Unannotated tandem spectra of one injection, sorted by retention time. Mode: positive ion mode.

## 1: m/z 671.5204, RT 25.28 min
strong (>30%): 583.4011 431.2838 541.3557 181.0924 583.4183 95.0956 653.4765 279.1296 418.2782 541.3728 584.4011 224.1425 303.1653
medium (5-30%): 487.3500 431.3073 195.0708 361.2094 149.1429 583.4373 418.2973 79.0246 301.1874 303.1801 195.0831 271.2171 337.2860 459.3185 279.2039

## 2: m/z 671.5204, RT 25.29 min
strong (>30%): 431.2873 541.3586 583.4066 67.0631 322.1865 531.3733 335.2293 139.0484 225.0831 431.2510 418.2787 138.0377 254.1272
medium (5-30%): 357.2492 317.2485 359.2605 333.1827 448.0068 486.3024 335.2448 119.0951 223.1406 501.3667 303.1603 531.3964 57.0793 653.4796 240.1073

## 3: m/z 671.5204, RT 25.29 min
strong (>30%): 541.3818 79.0282 335.1624 583.4282 263.1836 83.0618 487.3709 375.2424 207.1214 671.5137 510.8402
medium (5-30%): 303.1796 411.3548 338.3035 493.4345 545.4080 335.2101 583.4462 653.5066 303.1958 375.2592 239.1839 338.3192 487.3860 493.4487 541.4077 405.2868 389.2552

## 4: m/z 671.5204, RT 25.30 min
strong (>30%): 541.3542 431.2794 583.4146 307.1667
medium (5-30%): 541.3699 583.4005 239.1737 555.4099 653.4853 418.2753 195.1047 487.3223 138.0375 542.3604 207.1066 434.4019 431.3000 335.1902 598.4110 529.3614 541.3953 583.4282 555.4252 492.6028 432.2911 487.3383 392.2256 431.3195

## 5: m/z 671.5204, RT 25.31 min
strong (>30%): 541.3827 583.4227 245.2461 401.2894 331.2185 488.3965 431.3001 211.0784
medium (5-30%): 153.0711 541.4044 122.9463 139.0526 541.4184 583.4533 207.1178 153.0797 267.8947 331.2360 487.3840 583.4703 328.2588 584.8743 335.1712 167.0860 626.5201 144.0043 139.0630 207.1270

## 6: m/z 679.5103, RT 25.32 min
strong (>30%): 507.3744 507.3939 211.0654
medium (5-30%): 198.0617 85.1090 81.0788 477.3651 335.2658 463.3090 407.2870 563.3907 313.2858 195.1090 150.1086 541.4312 563.4056 508.3827 198.0722 211.0783 223.1405 335.2843 477.3787 195.1201 150.1203 507.4262 211.0900 81.0905 508.0427

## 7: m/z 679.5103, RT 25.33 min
strong (>30%): 507.3762 393.2335 641.7316 207.1436 253.1210
medium (5-30%): 335.2704 313.2814 407.2878 508.3827 507.4073 195.1074 563.3962 207.1557 435.3217 280.2409 641.7618 507.8411 591.4146 195.1172 507.4350 508.4000 335.2555 313.2997 280.2582 407.8953 207.1702 591.3909 477.3632

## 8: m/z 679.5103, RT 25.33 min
strong (>30%): 507.3736
medium (5-30%): 257.2583 195.1097 477.4035 507.4130 507.3997 507.7191 477.4259 508.3750 195.1264 507.4301 507.4446 507.7440 153.0608 477.4417 507.8112 222.1612
weak (<5%): 507.9863 421.6519 507.4997 510.6840 153.0692 125.9349 361.9710 507.7803

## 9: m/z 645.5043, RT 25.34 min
strong (>30%): 57.0783 211.0707 315.2021 85.1100 503.3787 209.1256 645.4970 407.2909 211.0802 94.0817
medium (5-30%): 421.3120 52.0229 557.3759 521.7202 195.1131 463.3402 515.6991 503.4050 515.8626 636.1339 195.0749 52.0280 211.0974 474.9561 521.7431 94.1002 308.8840 636.1524

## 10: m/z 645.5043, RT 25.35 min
strong (>30%): 407.3104 407.2992 79.0298 463.3720 305.1873
medium (5-30%): 645.5135 57.0434 85.1139 211.0758 389.7862 253.0086 463.3922 312.7209 407.3369 79.0455 198.0660 379.2652 333.2307 57.0486 335.2071 209.1414 198.0750 279.1414 559.2628 559.4306 211.0921 281.6965 463.4079

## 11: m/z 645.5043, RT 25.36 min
strong (>30%): 139.0522 139.0615 407.3058 79.0277 278.1662 375.2423 559.4182 501.3510
medium (5-30%): 181.1022 375.2539 335.2067 138.0428 166.0812 365.2608 394.3028 559.4374 205.1622 365.2762 615.4704 477.3815 209.1389 155.0476 489.3886 79.0453 153.9676 627.5307 538.8782 139.0736

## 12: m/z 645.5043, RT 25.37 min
strong (>30%): 211.0662 407.2834 463.3439 279.2369 559.4026 313.2868
medium (5-30%): 211.0822 155.0427 95.0192 333.2168 389.2343 463.3608 315.1971 559.4183 303.1719 211.0942 604.4437 449.3917 205.1335 407.3257 247.1395 517.3951 333.2323 463.8403 356.3329 389.2487 111.0895 463.3835

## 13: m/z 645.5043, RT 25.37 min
strong (>30%): 559.4044 407.2764 95.0181 79.0233 517.3970 253.1146 599.4326 57.0792 198.0613 407.2900 121.0361 281.1445 335.1892 351.2220 435.3116 559.4242 599.4540 223.1385 263.1722
medium (5-30%): 277.1669 519.3890 79.0318 347.1919 195.1103 309.1772 153.0610 378.2564 435.3314

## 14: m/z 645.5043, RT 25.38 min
strong (>30%): 407.2780 313.2874 209.1231 559.3979 645.4973 559.4146 247.1406 257.2574 323.1949 313.3048 309.1799 211.0671 335.2661 599.4316 101.0692 456.2097
medium (5-30%): 151.1202 517.3948 323.2101 209.1385 263.2096 220.1150 435.3141 335.2842 407.2987 85.9093 599.4457 389.2408

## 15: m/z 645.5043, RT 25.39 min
strong (>30%): 79.0272 559.4269 645.4966 599.4603 507.3920 209.1333 281.1552 389.2507 421.3253 557.4093 71.0969 223.1526
medium (5-30%): 627.4698 507.4129 517.4155 322.1974 449.3540 407.3033 304.1835 422.3250 394.3023 464.3648 605.4470 463.3696 599.5067 254.1335 223.1634 435.3417

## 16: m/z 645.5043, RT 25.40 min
strong (>30%): 599.4285 407.2854 559.4037 79.0246 335.1930 247.1386 463.3424 333.2163 138.0388 139.0460 93.0774 519.4213
medium (5-30%): 335.2091 560.7371 449.3290 335.2678 599.4524 559.4293 517.3972 263.1749 209.1225 309.1755 408.0581 93.0886 268.1403 138.0528 557.8583 407.3224

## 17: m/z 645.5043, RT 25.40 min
strong (>30%): 559.4047 599.4344 209.1248 407.2874 147.1259 519.3768 287.1720 463.3455 407.3044 261.1573
medium (5-30%): 279.2400 303.2006 389.2539 604.4419 435.3106 314.7274 313.2811 557.4188 517.4049 417.2358 477.3636 253.1149 599.4609 519.3944 315.1986 139.0469 235.1402 645.5045

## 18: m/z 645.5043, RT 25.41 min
strong (>30%): 599.4643 79.0292 407.3049 71.0982 559.4279 263.1521 209.1360 517.4129 343.2152 243.0925 211.0788 599.4789
medium (5-30%): 313.2891 242.1699 600.4700 349.1852 519.3936 313.2992 79.0664 645.5002 560.4225 333.2160 431.2697 121.1170 281.1624 235.1123 391.2703 242.1799

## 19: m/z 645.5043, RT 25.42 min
strong (>30%): 559.4056 79.0246 599.4315 57.0781 161.1080 407.2887 139.0454 559.4490
medium (5-30%): 209.1265 66.0178 207.1104 519.3762 153.0629 181.0942 559.4272 529.4014 449.3405 317.1853 119.0981 389.2404 560.0960 491.3818 421.3068 287.1738 207.1219 335.1917 263.1695 407.3119

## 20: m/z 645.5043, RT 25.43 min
strong (>30%): 559.3990 599.4302 313.2824 519.3768 139.0451 407.2882 79.0243 559.4319 371.2346 83.0931 131.1007 247.1425
medium (5-30%): 110.0442 375.1852 449.3395 81.0790 599.4574 85.1090 419.2890 257.2559 519.4041 560.4099 371.2486 313.3000 405.2728 464.7062 377.2462 315.2067

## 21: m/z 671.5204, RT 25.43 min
strong (>30%): 249.1204 120.1003 69.0428
medium (5-30%): 491.3470 543.3770 433.3026 249.1337 476.3528 315.2112 119.0958 433.3234 491.3625 249.1477 654.4401 423.3702 443.2460 249.1642 337.2864 120.1077 315.2310 69.0576 483.3693 511.3004 491.3870
weak (<5%): 459.3174 671.5183 565.4531 542.5541

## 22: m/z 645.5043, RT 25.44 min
strong (>30%): 559.4073 599.4372 557.3893 221.1257 519.3703
medium (5-30%): 79.0224 221.1356 559.4280 263.1340 311.2677 288.1791 303.1668 287.1715 279.1288 415.2242 389.2419 560.4135 223.1424 235.1458 559.4525 153.0635 333.8619 56.9990 111.1273 599.4763 251.1725 407.2826 349.2492

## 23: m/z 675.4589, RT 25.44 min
strong (>30%): 675.4540
medium (5-30%): 545.4260 247.1396 247.1494 541.3616
weak (<5%): 92.0726 541.3782 545.4714 617.9308 247.1686 443.0632 92.0836 247.1830 91.0670

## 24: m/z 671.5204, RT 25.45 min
strong (>30%): 249.1202 119.0959 333.2458 503.3816 543.3712 333.2144
medium (5-30%): 389.2375 349.2095 249.1308 543.3911 267.1334 249.1991 119.1051 249.7827 333.2727 668.4342 389.2594 209.1232 249.1507 315.2059 349.2255 249.2101 543.4101 528.8416 333.2921 209.1367 547.4023 249.7987

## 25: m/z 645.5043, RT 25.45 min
strong (>30%): 559.4025 599.4380 247.1397 519.3692 390.2355 129.0612 343.1969 463.3440 57.0780 135.1264 557.3866 405.2676 313.2797 461.3299 557.3972 304.1678 209.1201 295.2403 463.3548 517.3939 247.1543
medium (5-30%): 193.1689 303.1656 333.2055 517.3480 281.1475 304.1787 139.0464

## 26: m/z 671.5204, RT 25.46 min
strong (>30%): 543.3669 249.1198 119.0935 543.3870 83.0950 585.4180 138.0369 447.3101 475.3480 322.1838 233.1237
medium (5-30%): 333.2181 420.2924 275.1771 322.1972 299.3662 418.3130 339.2997 445.2993 543.4092 420.3100 543.4549 585.4539 228.2227 651.9751 55.0239 339.3161 119.1157

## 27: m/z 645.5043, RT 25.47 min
strong (>30%): 599.4327 519.3708 557.3842 247.1410 599.4532 559.4024 209.1223 81.0799 287.1718 83.0933 407.2787 333.2141 263.1342
medium (5-30%): 473.3294 163.1229 111.1265 571.4420 315.2027 557.4013 79.0249 389.2376 139.0448 193.0894 57.0782 547.4030 93.0776 335.2276 519.3955

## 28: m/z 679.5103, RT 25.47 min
strong (>30%): 507.3706 195.1076 407.2863
medium (5-30%): 507.3924 347.2283 508.0957 507.4088 195.1160 313.2853 343.7341 449.3355 379.2589 508.1187 195.1408 507.4307
weak (<5%): 509.2448 509.1414 347.2636 508.5529 195.1285 508.5686 407.3247 507.5634 483.7333 195.1589 508.1375

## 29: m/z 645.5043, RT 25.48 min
strong (>30%): 519.3942 559.4301 263.1494 599.4528 303.1816 287.1876 487.3580 557.4171 599.4730 645.5013 138.0459 247.1469 304.9033
medium (5-30%): 198.0683 557.4422 560.4327 559.4478 407.3046 343.2119 519.4186 560.4532 251.1104 247.1574 419.3019 527.3704 105.0852 263.1827 599.5178

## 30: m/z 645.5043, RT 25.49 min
strong (>30%): 211.0778 333.2280 599.4630 557.4098 519.3981 155.0840 79.0258 517.4171 599.4816 559.4382 335.2472 519.4149 67.0657 529.4188 263.1881 461.3401 343.2090 543.3956 155.0932 547.4228
medium (5-30%): 477.3842 139.0504 91.0686 515.3618 321.2319 207.1157 375.2726 313.3004

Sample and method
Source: Euphorbia pithyusa ssp. cupanii
Mass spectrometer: 6520 Quadrupole Time-of-Flight LC/MS
Preparation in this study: Extract of aerial parts and chromatographic fractions analysed by untargeted LC-MS/MS on an Agilent 6520 Q-TOF.
Material: aerial parts
Project: Euphorbia pithyusa ssp. cupanii (plant) extract and fractions
